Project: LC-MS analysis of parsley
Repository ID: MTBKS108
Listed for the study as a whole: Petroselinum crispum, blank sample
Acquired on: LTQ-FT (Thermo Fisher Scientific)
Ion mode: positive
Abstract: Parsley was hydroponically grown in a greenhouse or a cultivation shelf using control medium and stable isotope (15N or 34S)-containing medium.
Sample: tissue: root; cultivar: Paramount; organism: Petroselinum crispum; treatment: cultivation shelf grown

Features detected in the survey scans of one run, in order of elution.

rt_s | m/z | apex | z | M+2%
1715 | 234.112 | 1.2e5 | - | -
1715 | 562.953 | 4.2e4 | - | -
1715 | 251.139 | 3.8e4 | - | -
1715 | 186.054 | 3.8e4 | - | -
1715 | 675.750 | 3.1e4 | - | -
1715 | 959.684 | 2.8e4 | - | -
1715 | 612.644 | 2.5e4 | - | -
1718 | 382.170 | 6.2e4 | - | -
1718 | 750.201 | 3.0e4 | - | -
1718 | 519.212 | 2.9e4 | - | -
1718 | 563.833 | 2.3e4 | - | -
1718 | 560.322 | 2.2e4 | - | -
1718 | 1127.625 | 2.0e4 | - | -
1722 | 770.177 | 1.2e5 | 1 | -
1722 | 603.253 | 1.1e5 | - | -
1722 | 249.060 | 9.6e4 | - | -
1722 | 231.050 | 5.6e4 | - | -
1722 | 746.270 | 4.5e4 | 1 | -
1722 | 643.115 | 4.2e4 | - | -
1722 | 457.189 | 4.0e4 | - | -
1722 | 747.092 | 2.9e4 | - | -
1722 | 389.040 | 2.3e4 | - | -
1722 | 390.121 | 2.3e4 | - | -
1726 | 543.155 | 8.7e4 | - | -
1726 | 627.151 | 5.7e4 | - | -
1726 | 611.180 | 4.8e4 | - | -
1726 | 497.112 | 4.7e4 | - | -
1726 | 340.159 | 4.3e4 | - | -
1726 | 642.109 | 4.2e4 | - | -
1726 | 333.058 | 4.1e4 | - | -
1726 | 390.047 | 3.0e4 | - | -
1726 | 365.065 | 2.7e4 | - | -
1726 | 519.964 | 1.3e4 | 2 | -
1728 | 754.274 | 7.4e4 | - | -
1731 | 638.264 | 1.2e5 | - | -
1731 | 945.381 | 2.5e4 | - | -
1735 | 520.238 | 1.3e5 | - | -
1735 | 550.247 | 6.8e4 | - | -
1735 | 207.112 | 4.8e4 | - | -
1735 | 967.416 | 2.4e4 | - | -
1735 | 316.085 | 1.7e4 | - | -
1739 | 518.222 | 6.3e4 | - | -
1739 | 556.361 | 4.8e4 | - | -
1739 | 474.189 | 1.4e4 | - | -
1743 | 382.170 | 6.5e4 | - | -
1746 | 600.227 | 9.3e4 | 1 | -
1750 | 746.270 | 5.6e4 | - | -
1750 | 642.107 | 3.1e4 | - | -
1750 | 389.038 | 2.1e4 | - | -
1753 | 277.091 | 1.6e5 | 1 | -
1753 | 606.222 | 1.5e5 | - | -
1753 | 231.050 | 5.0e4 | - | -
1753 | 543.154 | 4.8e4 | - | -
1753 | 248.127 | 2.5e4 | - | -
1753 | 390.049 | 2.4e4 | - | -
1753 | 1124.105 | 2.1e4 | - | -
1753 | 677.020 | 2.0e4 | - | -
1753 | 481.132 | 1.6e4 | - | -
1753 | 517.967 | 1.6e4 | - | -
1753 | 520.338 | 1.3e4 | - | -
1756 | 177.054 | 1.3e5 | - | -
1756 | 308.657 | 1.2e5 | 2 | -
1756 | 249.060 | 7.9e4 | - | -
1756 | 305.185 | 4.7e4 | - | -
1756 | 517.718 | 4.4e4 | - | -
1756 | 964.830 | 3.8e4 | - | -
1756 | 962.243 | 3.8e4 | - | -
1756 | 666.279 | 3.4e4 | - | -
1756 | 562.952 | 3.3e4 | - | -
1756 | 959.685 | 3.3e4 | - | -
1756 | 497.115 | 2.8e4 | - | -
1756 | 518.838 | 1.9e4 | - | -
1759 | 372.186 | 3.0e4 | - | -
1759 | 308.134 | 1.9e4 | - | -
1759 | 394.128 | 1.6e4 | - | -
1759 | 299.114 | 1.1e4 | - | -
1763 | 353.144 | 1.5e4 | - | -
1766 | 370.170 | 2.1e4 | - | -
1770 | 432.150 | 3.7e4 | - | -
1775 | 539.111 | 2.1e4 | - | -
1779 | 488.197 | 2.5e4 | - | -
1779 | 335.133 | 2.1e4 | - | -
1779 | 492.202 | 1.5e4 | - | -
1783 | 532.222 | 5.2e4 | - | -
1783 | 508.111 | 3.9e4 | - | -
1783 | 450.160 | 3.8e4 | - | -
1783 | 382.206 | 3.1e4 | - | -
1783 | 882.285 | 2.8e4 | - | -
1788 | 316.084 | 2.9e4 | - | -
1788 | 620.176 | 1.3e4 | - | -
1791 | 1120.612 | 1.2e4 | - | -
1794 | 328.160 | 1.3e4 | - | -
1799 | 461.210 | 5.4e4 | - | -
1799 | 746.232 | 3.0e4 | 1 | -
1799 | 614.327 | 2.0e4 | - | -
1799 | 258.074 | 1.6e4 | - | -
1799 | 711.190 | 1.5e4 | - | -
1799 | 514.249 | 1.3e4 | - | -
1799 | 492.138 | 1.1e4 | - | -
1799 | 202.107 | 1.1e4 | - | -
1804 | 477.184 | 2.4e4 | - | -
1804 | 242.100 | 2.0e4 | - | -
1804 | 265.175 | 2.0e4 | - | -
1804 | 390.120 | 1.1e4 | - | -
1808 | 482.091 | 3.1e4 | - | -
1808 | 508.111 | 2.7e4 | - | -
1808 | 444.170 | 1.3e4 | - | -
1812 | 450.160 | 3.3e4 | 1 | -
1816 | 316.084 | 3.0e4 | - | -
1819 | 494.186 | 1.2e5 | 1 | -
1819 | 298.149 | 3.6e4 | - | -
1819 | 517.117 | 1.3e4 | - | -
1824 | 582.166 | 5.2e4 | 1 | -
1824 | 536.195 | 1.8e4 | - | -
1824 | 565.141 | 1.5e4 | - | -
1829 | 576.184 | 2.3e4 | - | -
1829 | 368.228 | 1.4e4 | - | -
1834 | 348.128 | 2.4e4 | - | -
1834 | 456.143 | 1.6e4 | - | -
1838 | 728.307 | 1.6e4 | - | -
1842 | 339.091 | 1.2e5 | 1 | -
1842 | 842.349 | 5.1e4 | - | -
1842 | 321.081 | 4.6e4 | - | -
1842 | 825.323 | 3.3e4 | - | -
1842 | 435.146 | 1.7e4 | - | -
1846 | 413.202 | 1.6e4 | - | -
1850 | 482.221 | 1.4e4 | - | -
1855 | 342.212 | 2.2e4 | - | -
1858 | 476.206 | 1.7e4 | - | -
1858 | 314.181 | 1.6e4 | - | -
1862 | 413.165 | 6.8e4 | - | -
1862 | 451.120 | 1.7e4 | - | -
1862 | 843.353 | 1.6e4 | - | -
1866 | 467.152 | 1.3e5 | 1 | 11
1866 | 451.178 | 7.9e4 | - | -
1866 | 353.133 | 3.6e4 | - | -
1866 | 490.248 | 3.3e4 | - | -
1866 | 332.133 | 3.0e4 | - | -
1866 | 429.196 | 2.6e4 | - | -
1866 | 532.257 | 2.4e4 | - | -
1866 | 297.154 | 1.6e4 | - | -
1866 | 962.244 | 1.4e4 | - | -
1870 | 504.207 | 3.2e4 | - | -
1874 | 552.191 | 5.9e4 | 1 | -
1874 | 485.150 | 2.0e4 | - | -
1874 | 407.081 | 1.3e4 | - | -
1877 | 502.176 | 1.5e5 | 1 | -
1877 | 425.092 | 8.5e4 | 1 | -
1877 | 480.171 | 5.3e4 | - | -
1881 | 459.208 | 1.8e4 | - | -
1886 | 460.181 | 2.3e4 | - | -
1886 | 493.154 | 1.7e4 | - | -
1886 | 476.157 | 1.6e4 | - | -
1890 | 464.175 | 7.8e4 | 1 | -
1890 | 408.143 | 3.8e4 | 1 | -
1890 | 410.165 | 1.5e4 | - | -
1890 | 562.072 | 1.1e4 | - | -
1895 | 582.165 | 1.5e5 | 1 | -
1895 | 565.139 | 5.9e4 | - | -
1895 | 970.297 | 4.7e4 | - | -
1895 | 624.194 | 4.1e4 | 1 | -
1895 | 547.128 | 1.9e4 | - | -
1895 | 389.107 | 1.7e4 | - | -
1895 | 483.207 | 1.2e4 | - | -
1895 | 318.100 | 1.1e4 | - | -
1895 | 816.289 | 1.1e4 | - | -
1899 | 281.099 | 1.4e4 | - | -
1903 | 474.172 | 9.4e4 | 1 | -
1903 | 457.227 | 1.2e4 | - | -
1903 | 962.234 | 1.1e4 | - | -
1908 | 468.207 | 2.3e4 | - | -
1908 | 712.268 | 1.4e4 | - | -
1908 | 496.239 | 1.1e4 | - | -
1913 | 480.219 | 5.8e4 | 1 | -
1913 | 488.169 | 1.1e4 | - | -
1918 | 967.419 | 1.1e4 | - | -
1924 | 392.136 | 6.7e4 | 1 | -
1924 | 366.212 | 5.2e4 | 1 | -
1928 | 364.196 | 6.2e4 | - | -
1928 | 392.228 | 4.2e4 | - | -
1928 | 715.313 | 2.3e4 | - | -
1928 | 369.152 | 1.5e4 | - | -
1928 | 429.186 | 1.5e4 | - | -
1928 | 199.029 | 1.1e4 | - | -
1934 | 498.254 | 1.5e4 | - | -
1937 | 520.165 | 7.6e4 | - | -
1937 | 663.238 | 3.9e4 | - | -
1937 | 391.284 | 2.9e4 | - | -
1937 | 439.206 | 2.8e4 | - | -
1947 | 442.191 | 1.3e5 | 1 | -
1947 | 298.097 | 2.0e4 | - | -
1947 | 396.187 | 1.4e4 | - | -
1952 | 486.160 | 6.1e4 | - | -
1952 | 353.134 | 4.3e4 | - | -
1952 | 281.099 | 3.5e4 | - | -
1952 | 354.120 | 3.0e4 | - | -
1952 | 436.341 | 1.7e4 | 1 | -
1952 | 492.201 | 1.3e4 | - | -
1956 | 471.207 | 2.2e4 | - | -
1956 | 622.231 | 1.5e4 | - | -
1961 | 339.092 | 4.9e4 | 1 | -
1961 | 564.196 | 1.9e4 | - | -
1961 | 611.161 | 1.8e4 | - | -
1961 | 321.081 | 1.6e4 | - | -
1964 | 542.244 | 2.5e4 | - | -
1964 | 521.188 | 1.2e4 | - | -
1968 | 297.180 | 7.4e4 | 1 | -
1968 | 525.217 | 2.6e4 | - | -
1968 | 498.179 | 1.9e4 | - | -
1968 | 485.126 | 1.8e4 | - | -
1968 | 786.166 | 1.6e4 | - | -
1968 | 386.201 | 1.4e4 | - | -
1968 | 171.076 | 1.2e4 | - | -
1972 | 326.144 | 1.2e5 | 1 | -
1972 | 876.389 | 4.1e4 | - | -
1972 | 307.168 | 3.3e4 | - | -
1972 | 291.107 | 3.1e4 | - | -
1972 | 512.232 | 2.5e4 | - | -
1972 | 495.202 | 1.9e4 | - | -
1972 | 501.100 | 1.9e4 | - | -
1972 | 634.257 | 1.9e4 | - | -
1972 | 647.275 | 1.7e4 | - | -
1977 | 502.213 | 4.1e4 | - | -
1977 | 519.212 | 1.6e4 | - | -
1977 | 626.209 | 1.2e4 | - | -
1980 | 450.196 | 1.4e5 | 1 | 6
1980 | 486.093 | 2.2e4 | - | -
1980 | 556.237 | 1.9e4 | - | -
1980 | 471.126 | 1.6e4 | - | -
1980 | 469.063 | 1.3e4 | - | -
1984 | 753.290 | 3.2e4 | - | -
1984 | 640.243 | 1.9e4 | - | -
1984 | 347.073 | 1.2e4 | - | -
1984 | 227.983 | 1.1e4 | - | -
1988 | 468.233 | 7.4e4 | 1 | -
1988 | 363.164 | 1.5e4 | - | -
1988 | 354.175 | 1.4e4 | - | -
1988 | 249.060 | 1.2e4 | - | -
1991 | 480.170 | 1.7e5 | 1 | -
1991 | 463.143 | 1.4e4 | - | -
1995 | 667.233 | 1.6e5 | 1 | -
1995 | 575.196 | 1.3e5 | 1 | -
1995 | 610.233 | 7.2e4 | 1 | -
1995 | 513.206 | 6.4e4 | - | -
1995 | 491.175 | 1.7e4 | - | -
1995 | 578.201 | 1.7e4 | - | -
1995 | 1124.116 | 1.2e4 | - | -
1999 | 380.191 | 2.0e4 | - | -
2003 | 567.254 | 1.1e5 | 1 | -
2008 | 402.140 | 1.9e4 | - | -
2012 | 797.294 | 1.2e5 | - | -
2012 | 623.209 | 6.0e4 | - | -
2012 | 292.157 | 5.2e4 | - | -
2012 | 612.647 | 1.3e4 | - | -
2012 | 1122.350 | 1.2e4 | - | -
2016 | 409.186 | 1.5e5 | - | -
2016 | 589.206 | 1.0e5 | 1 | -
2016 | 246.123 | 5.9e4 | - | -
2016 | 595.374 | 4.8e4 | 1 | -
2016 | 517.716 | 3.9e4 | - | -
2016 | 753.270 | 3.6e4 | - | -
2016 | 518.464 | 2.5e4 | - | -
2016 | 675.749 | 2.3e4 | - | -
2016 | 560.319 | 1.8e4 | - | -
2016 | 561.196 | 1.4e4 | - | -
2016 | 738.323 | 1.3e4 | - | -
2022 | 687.333 | 5.8e4 | - | -
2022 | 964.830 | 4.5e4 | - | -
2022 | 557.225 | 3.4e4 | - | -
2022 | 609.191 | 3.1e4 | - | -
2022 | 562.073 | 2.9e4 | - | -
2022 | 562.953 | 2.7e4 | - | -
2022 | 843.101 | 2.6e4 | - | -
2022 | 747.085 | 2.3e4 | - | -
2022 | 1120.607 | 2.3e4 | - | -
2022 | 967.414 | 2.1e4 | - | -
2022 | 677.024 | 2.1e4 | - | -
2027 | 649.296 | 1.0e5 | - | -
2027 | 745.315 | 4.6e4 | - | -
2032 | 529.245 | 4.0e4 | - | -
2032 | 468.209 | 2.3e4 | - | -
2032 | 451.180 | 1.6e4 | - | -
2037 | 613.175 | 1.0e5 | 1 | -
2037 | 353.134 | 2.8e4 | - | -
2037 | 517.110 | 1.4e4 | - | -
2041 | 389.106 | 9.9e4 | - | -
2041 | 406.133 | 6.9e4 | - | -
2041 | 474.192 | 4.3e4 | - | -
2041 | 462.233 | 4.1e4 | - | -
2041 | 595.164 | 2.5e4 | - | -
2041 | 353.086 | 2.4e4 | - | -
2041 | 698.251 | 2.1e4 | - | -
2041 | 835.252 | 2.0e4 | - | -
2041 | 547.071 | 1.4e4 | - | -
2045 | 254.066 | 1.3e5 | 1 | -
2045 | 445.206 | 2.6e4 | - | -
2045 | 265.143 | 2.5e4 | - | -
2045 | 852.275 | 2.2e4 | - | -
2045 | 427.197 | 1.7e4 | - | -
2045 | 515.233 | 1.6e4 | - | -
2045 | 831.226 | 1.5e4 | - | -
2045 | 801.313 | 1.3e4 | - | -
2045 | 773.343 | 1.3e4 | - | -
2050 | 879.287 | 5.9e4 | - | -
2050 | 771.243 | 2.1e4 | - | -
2050 | 546.064 | 2.0e4 | - | -
2050 | 429.138 | 1.9e4 | - | -
2050 | 454.227 | 1.8e4 | - | -
2050 | 862.258 | 1.6e4 | - | -
2053 | 910.317 | 1.4e5 | 1 | 13
2053 | 893.290 | 1.0e5 | 1 | 12
2053 | 447.149 | 9.9e4 | 1 | -
2053 | 321.081 | 6.6e4 | - | -
2053 | 832.342 | 4.6e4 | - | -
2053 | 485.103 | 3.2e4 | - | -
2053 | 469.131 | 2.6e4 | - | -
2053 | 576.192 | 2.5e4 | - | -
2053 | 508.202 | 1.8e4 | - | -
2053 | 331.102 | 1.5e4 | - | -
2053 | 1124.096 | 1.4e4 | - | -
2057 | 586.212 | 3.6e4 | 1 | -
2057 | 433.208 | 1.8e4 | - | -
2057 | 362.123 | 1.5e4 | - | -
2057 | 414.233 | 1.3e4 | - | -
2060 | 359.133 | 1.8e5 | 1 | -
2060 | 313.092 | 6.5e4 | - | -
2060 | 521.181 | 2.4e4 | - | -
2060 | 906.370 | 2.1e4 | - | -
2060 | 204.087 | 1.2e4 | - | -
2064 | 386.201 | 1.4e5 | 1 | -
2064 | 366.212 | 4.9e4 | - | -
2064 | 647.218 | 2.8e4 | - | -
2064 | 668.279 | 2.3e4 | - | -
2064 | 394.243 | 1.6e4 | - | -
2064 | 476.207 | 1.6e4 | - | -
2066 | 436.181 | 7.4e4 | 1 | -
2066 | 482.165 | 4.8e4 | - | -
2066 | 487.167 | 1.9e4 | - | -
2066 | 457.281 | 1.7e4 | - | -
2066 | 750.204 | 1.3e4 | - | -
2071 | 703.184 | 2.2e4 | - | -
2071 | 396.173 | 1.3e4 | - | -
2071 | 481.227 | 1.3e4 | - | -
2071 | 498.251 | 1.3e4 | - | -
2075 | 1094.010 | 7.5e4 | - | -
2075 | 1094.261 | 6.7e4 | - | -
2075 | 544.202 | 2.1e4 | - | -
2075 | 476.122 | 1.4e4 | - | -
2075 | 959.675 | 1.1e4 | - | -
2078 | 318.118 | 1.2e5 | - | -
2078 | 339.191 | 4.0e4 | - | -
2078 | 623.154 | 1.7e4 | - | -
2078 | 339.047 | 1.5e4 | - | -
2078 | 236.059 | 1.3e4 | - | -
2078 | 510.213 | 1.1e4 | - | -
2082 | 618.203 | 3.8e4 | - | -
2082 | 321.180 | 3.6e4 | - | -
2082 | 556.238 | 2.0e4 | - | -
2082 | 273.075 | 1.5e4 | - | -
2082 | 346.149 | 1.4e4 | - | -
2086 | 536.195 | 2.3e4 | - | -
2086 | 323.074 | 1.3e4 | - | -
2086 | 550.210 | 1.2e4 | - | -
2090 | 729.222 | 8.0e4 | 1 | -
2090 | 567.170 | 5.0e4 | - | -
2090 | 435.128 | 2.4e4 | - | -
2090 | 298.091 | 1.1e4 | - | -
2092 | 531.207 | 7.6e4 | 1 | -
2092 | 566.245 | 6.3e4 | 1 | -
2092 | 448.181 | 1.9e4 | - | -
2092 | 962.248 | 1.7e4 | - | -
2092 | 642.262 | 1.3e4 | - | -
2095 | 710.198 | 1.9e4 | - | -
2095 | 560.322 | 1.4e4 | - | -
2095 | 675.756 | 1.1e4 | - | -
2097 | 516.197 | 1.2e5 | 1 | -
2097 | 266.149 | 6.5e4 | - | -
2097 | 325.149 | 3.4e4 | - | -
2097 | 651.263 | 3.4e4 | 1 | -
2097 | 1017.412 | 2.8e4 | - | -
2097 | 452.213 | 2.2e4 | - | -
2097 | 319.121 | 1.8e4 | - | -
2097 | 728.296 | 1.7e4 | - | -
2097 | 248.139 | 1.7e4 | - | -
2097 | 967.418 | 1.6e4 | - | -
2100 | 343.138 | 5.0e4 | - | -
2100 | 705.198 | 4.8e4 | 1 | -
2100 | 505.191 | 4.4e4 | 1 | -
2100 | 689.226 | 3.6e4 | 1 | -
2100 | 429.186 | 1.9e4 | - | -
2100 | 325.113 | 1.9e4 | - | -
2100 | 417.169 | 1.1e4 | - | -
2103 | 350.207 | 1.9e4 | - | -
2103 | 627.223 | 1.6e4 | - | -
2103 | 738.153 | 1.2e4 | - | -
2103 | 563.160 | 1.1e4 | - | -
2107 | 323.196 | 1.1e5 | - | -
2107 | 721.163 | 3.6e4 | - | -
2107 | 387.092 | 2.7e4 | - | -
2107 | 720.156 | 1.5e4 | - | -
